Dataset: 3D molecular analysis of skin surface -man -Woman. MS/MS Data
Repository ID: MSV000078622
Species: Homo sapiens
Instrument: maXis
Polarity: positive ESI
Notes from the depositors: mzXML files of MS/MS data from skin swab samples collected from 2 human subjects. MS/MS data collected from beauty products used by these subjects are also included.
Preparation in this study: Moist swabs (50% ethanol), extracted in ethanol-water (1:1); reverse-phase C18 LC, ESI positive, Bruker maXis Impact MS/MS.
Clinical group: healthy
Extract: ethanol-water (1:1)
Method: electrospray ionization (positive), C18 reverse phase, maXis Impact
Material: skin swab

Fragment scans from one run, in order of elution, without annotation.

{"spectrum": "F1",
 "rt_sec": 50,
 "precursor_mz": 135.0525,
 "masses": [135.0508, 116.1017, 109.1013, 97.9943],
 "heights": [1000, 412, 342, 395]}

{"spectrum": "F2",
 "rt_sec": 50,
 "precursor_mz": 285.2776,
 "masses": [285.2755, 283.1593, 247.2348, 243.0156, 242.0547, 240.8918, 239.8087, 228.2034, 216.2035, 196.9955, 188.0730, 187.1651, 185.9581, 169.1563, 153.1327, 149.1371, 145.1247, 139.0280, 135.1203, 112.9875, 107.0837, 103.0727],
 "heights": [1000, 176, 305, 382, 427, 313, 252, 237, 298, 412, 221, 221, 160, 366, 366, 290, 328, 183, 282, 374, 359, 298]}

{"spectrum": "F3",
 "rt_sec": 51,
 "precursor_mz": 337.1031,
 "masses": [337.1057, 335.2062, 335.1296, 304.3049, 302.9593, 299.0951, 275.0858, 256.8687, 188.1275, 145.0767, 112.9261],
 "heights": [1000, 180, 176, 137, 64, 137, 193, 232, 172, 159, 155]}

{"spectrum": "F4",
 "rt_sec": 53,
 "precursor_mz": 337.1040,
 "masses": [337.1024, 335.1989, 271.1027, 225.1062, 220.0394, 217.0676, 210.0407, 183.1003, 178.0136, 176.1226],
 "heights": [1000, 225, 155, 244, 202, 239, 136, 253, 211, 174]}

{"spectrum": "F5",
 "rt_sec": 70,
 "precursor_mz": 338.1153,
 "masses": [338.1147, 336.2342, 327.0857, 312.1843, 308.0100, 305.2427, 273.9149, 264.8436, 254.3038, 253.1055, 245.0705, 237.7539, 233.0877, 211.0282, 196.8527, 136.1702],
 "heights": [1000, 342, 710, 368, 697, 434, 553, 447, 355, 566, 210, 408, 789, 763, 316, 513]}

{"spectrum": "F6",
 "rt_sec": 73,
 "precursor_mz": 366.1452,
 "masses": [366.1413, 362.1837, 359.2465, 350.2609, 348.1260, 286.2859, 243.1086, 154.8491, 108.9952],
 "heights": [750, 261, 424, 185, 446, 304, 1000, 522, 228]}

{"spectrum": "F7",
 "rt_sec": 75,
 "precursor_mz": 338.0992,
 "masses": [336.2199, 336.0703, 322.0695, 313.1876, 294.9719, 285.1017, 281.2233, 275.0527, 151.9183],
 "heights": [552, 535, 948, 828, 776, 880, 172, 535, 1000]}

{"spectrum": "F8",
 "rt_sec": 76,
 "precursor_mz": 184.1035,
 "masses": [182.1265, 160.9639, 159.9669, 149.0591, 146.9381, 141.9596, 129.0701, 120.0550, 118.9628, 98.9640],
 "heights": [412, 447, 1000, 318, 612, 506, 624, 577, 482, 659]}

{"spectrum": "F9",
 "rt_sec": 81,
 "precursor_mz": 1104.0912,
 "masses": [1047.8464, 970.8428, 946.4462, 944.9894, 943.9830, 942.0732, 941.8839, 889.4376, 880.9164, 877.4699, 832.3382, 821.5894, 804.3266, 652.8898, 365.1303, 263.9438, 236.0016, 187.0613, 184.1002, 184.0627, 183.0993, 117.0277],
 "heights": [203, 203, 254, 210, 239, 275, 261, 391, 341, 254, 254, 478, 210, 210, 203, 246, 304, 304, 268, 283, 1000, 225]}

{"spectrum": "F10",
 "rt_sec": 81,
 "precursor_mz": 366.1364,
 "masses": [366.1356, 364.3226, 341.2415, 338.1528, 330.7602, 325.8736, 313.7580, 288.8844, 288.1237, 233.0876, 188.0726],
 "heights": [1000, 210, 195, 154, 133, 226, 333, 123, 174, 133, 241]}

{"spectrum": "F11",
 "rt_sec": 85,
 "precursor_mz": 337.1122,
 "masses": [335.1911, 302.2179, 259.1606, 196.9867, 187.7725, 133.0826],
 "heights": [1000, 723, 744, 404, 638, 829]}

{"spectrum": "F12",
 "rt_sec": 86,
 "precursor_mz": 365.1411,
 "masses": [363.1118, 347.0235, 299.1945, 281.0494, 272.1027, 235.1188, 225.0330, 214.8415, 209.0810, 196.1496, 189.0730, 162.9699, 146.0562, 135.0807, 135.0507],
 "heights": [750, 719, 469, 625, 594, 906, 641, 312, 844, 781, 625, 1000, 797, 625, 531]}

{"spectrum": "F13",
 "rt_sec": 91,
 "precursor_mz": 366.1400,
 "masses": [366.1443, 363.1766, 325.8524, 324.1659, 298.1147, 294.8727, 285.8380, 281.2299, 278.9914, 265.9527, 237.1744],
 "heights": [470, 674, 898, 245, 796, 531, 470, 755, 816, 735, 1000]}

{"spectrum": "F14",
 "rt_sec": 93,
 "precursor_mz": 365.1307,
 "masses": [362.8315, 359.9220, 347.2983, 323.2314, 301.0947, 269.1007, 229.0700, 226.8942, 195.1503, 186.1860, 127.8452],
 "heights": [413, 652, 848, 739, 1000, 934, 370, 565, 782, 304, 609]}

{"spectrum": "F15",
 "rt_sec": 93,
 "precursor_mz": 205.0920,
 "masses": [203.1408, 189.0692, 188.0719, 146.0582, 143.0128, 142.0626, 130.0646, 120.9574, 119.0627, 118.0625, 117.0601],
 "heights": [170, 518, 804, 482, 411, 312, 250, 393, 250, 1000, 438]}

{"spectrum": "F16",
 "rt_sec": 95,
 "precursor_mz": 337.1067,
 "masses": [337.1033, 335.2499, 335.1661, 320.1686, 315.0537, 312.3359, 308.1885, 296.1011, 290.8197, 252.2263, 194.1896, 168.8923, 158.0056],
 "heights": [1000, 20, 90, 119, 73, 148, 154, 122, 108, 35, 122, 70, 116]}

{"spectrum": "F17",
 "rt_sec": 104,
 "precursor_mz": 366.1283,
 "masses": [364.4218, 347.8104, 339.2118, 325.0051, 321.2271, 313.7478, 311.1830, 302.1836, 285.2764, 283.8696, 259.0520, 256.1227, 251.1810, 243.0899, 229.0881, 163.0209, 162.8532, 161.1357, 135.9103, 121.0976, 115.0553],
 "heights": [604, 466, 690, 672, 724, 983, 431, 655, 690, 500, 828, 569, 672, 707, 466, 1000, 535, 604, 759, 638, 552]}

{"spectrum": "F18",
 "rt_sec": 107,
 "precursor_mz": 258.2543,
 "masses": [256.2528, 243.0377, 242.0017, 239.2293, 238.1776, 238.1561, 215.7585, 198.9050, 197.9909, 148.9935],
 "heights": [836, 709, 455, 491, 745, 673, 637, 909, 1000, 673]}

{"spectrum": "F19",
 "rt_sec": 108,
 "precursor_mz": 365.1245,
 "masses": [363.2520, 363.1651, 348.8763, 347.0757, 343.8646, 342.2757, 342.2488, 337.1400, 328.2747, 301.1360, 272.8257, 266.9305, 261.0739, 251.1209, 250.2669, 246.0748, 235.1678, 234.0886, 220.0746, 151.0926, 135.0554, 134.9606],
 "heights": [634, 700, 667, 634, 617, 1000, 717, 667, 600, 617, 567, 567, 650, 550, 617, 734, 783, 750, 667, 683, 800, 583]}

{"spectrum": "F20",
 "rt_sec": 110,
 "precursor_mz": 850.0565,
 "masses": [850.0565, 848.0599, 835.1838, 810.6619, 810.0103, 809.0036, 808.5495, 807.9932, 797.4949, 778.0161, 737.8928, 727.0549, 638.8038, 636.0803, 209.7840],
 "heights": [1000, 275, 404, 73, 229, 284, 385, 293, 312, 376, 376, 156, 293, 193, 248]}

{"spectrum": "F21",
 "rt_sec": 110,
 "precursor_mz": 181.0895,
 "masses": [160.0914, 159.9730, 159.9202, 141.9599, 139.9706, 97.9687, 86.9333],
 "heights": [283, 533, 413, 1000, 359, 478, 413]}

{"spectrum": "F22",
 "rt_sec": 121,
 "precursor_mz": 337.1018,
 "masses": [335.1446, 329.1770, 294.1656, 252.2356, 252.1408, 233.8512, 201.7644, 159.1183, 141.1481, 110.1076],
 "heights": [593, 574, 741, 1000, 759, 537, 500, 778, 908, 815]}

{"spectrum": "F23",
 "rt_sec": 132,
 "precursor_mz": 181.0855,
 "masses": [181.0847, 179.1011, 173.7848, 165.0935, 162.9574, 159.9641, 141.9579, 137.0636, 131.9829, 113.9649, 105.0727, 97.9685],
 "heights": [1000, 299, 312, 215, 299, 299, 924, 396, 264, 229, 236, 312]}

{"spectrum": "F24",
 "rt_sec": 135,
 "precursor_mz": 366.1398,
 "masses": [366.1351, 364.2240, 363.2105, 354.4112, 332.3622, 331.2637, 327.8853, 322.9235, 316.9002, 309.1883, 308.7614, 307.2629, 306.0500, 304.9368, 304.7075, 300.1869, 300.1111, 272.0240, 258.1972, 243.2170, 209.8819, 195.1085],
 "heights": [1000, 229, 235, 188, 129, 300, 147, 171, 247, 235, 188, 235, 224, 182, 300, 94, 171, 218, 206, 135, 253, 224]}

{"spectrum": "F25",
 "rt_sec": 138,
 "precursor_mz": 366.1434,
 "masses": [364.3989, 364.1026, 352.7907, 349.2259, 348.0255, 323.1954, 321.1092, 317.8186, 317.2050, 300.2284, 288.8406, 277.0963, 275.1615, 267.1614, 243.1022, 239.1216, 234.8688, 180.1709, 179.0027, 173.0561, 128.0365, 123.0392],
 "heights": [627, 902, 863, 490, 412, 666, 980, 470, 686, 843, 686, 784, 706, 373, 608, 588, 745, 510, 686, 569, 922, 1000]}

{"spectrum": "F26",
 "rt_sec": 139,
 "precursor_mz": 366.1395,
 "masses": [366.1381, 325.0088, 318.2093, 305.1039, 300.8807, 277.8789, 265.9820, 264.7920, 262.3234, 243.1008, 236.1518, 208.1900, 206.8425, 183.0518, 168.1095, 143.9307],
 "heights": [1000, 45, 128, 307, 179, 162, 145, 352, 291, 207, 140, 145, 34, 168, 168, 346]}

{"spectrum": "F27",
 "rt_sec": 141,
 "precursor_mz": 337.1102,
 "masses": [335.0750, 333.8192, 332.2211, 314.7393, 299.9286, 293.9507, 283.9871, 283.3167, 277.1329, 277.0667, 276.3019, 275.0726, 261.0259, 258.1495, 250.0467, 249.9555, 241.8100, 197.0645, 185.2286, 179.0641, 150.1596, 148.0016],
 "heights": [707, 293, 741, 828, 535, 741, 949, 741, 707, 776, 345, 793, 517, 448, 724, 793, 448, 1000, 276, 448, 466, 724]}

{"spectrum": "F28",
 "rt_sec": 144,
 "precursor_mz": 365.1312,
 "masses": [365.1356, 363.1734, 362.9604, 362.1532, 361.9411, 358.1457, 357.7729, 349.3599, 348.9917, 341.0581, 340.9919, 338.8745, 321.0380, 283.1390, 283.1055, 281.0630, 261.2735, 235.7970, 202.0105, 174.9833, 130.9992, 125.0609],
 "heights": [1000, 62, 40, 40, 50, 62, 43, 78, 58, 57, 52, 63, 91, 45, 68, 52, 48, 85, 60, 63, 57, 75]}

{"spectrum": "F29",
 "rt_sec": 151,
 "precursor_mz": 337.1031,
 "masses": [337.1023, 335.2387, 335.2040, 332.8088, 324.7395, 323.2205, 317.3185, 303.1149, 298.0047, 279.9896, 278.2472, 276.3381, 275.1582, 274.9932, 265.9948, 236.0752, 223.0491, 199.0651, 189.1662, 170.9678, 158.9701, 153.9340],
 "heights": [1000, 63, 73, 59, 45, 57, 102, 83, 81, 102, 73, 63, 98, 106, 93, 75, 81, 77, 67, 77, 71, 104]}

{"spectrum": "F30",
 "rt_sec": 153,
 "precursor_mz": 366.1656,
 "masses": [364.2925, 364.2280, 364.1672, 361.1917, 358.4319, 354.3327, 346.1234, 330.9451, 325.0229, 321.3482, 315.9904, 301.1223, 290.0665, 278.9980, 267.2037, 232.0224, 206.9712, 137.0706, 74.9047],
 "heights": [951, 918, 443, 443, 1000, 803, 574, 295, 689, 311, 410, 541, 689, 361, 623, 1000, 525, 918, 476]}
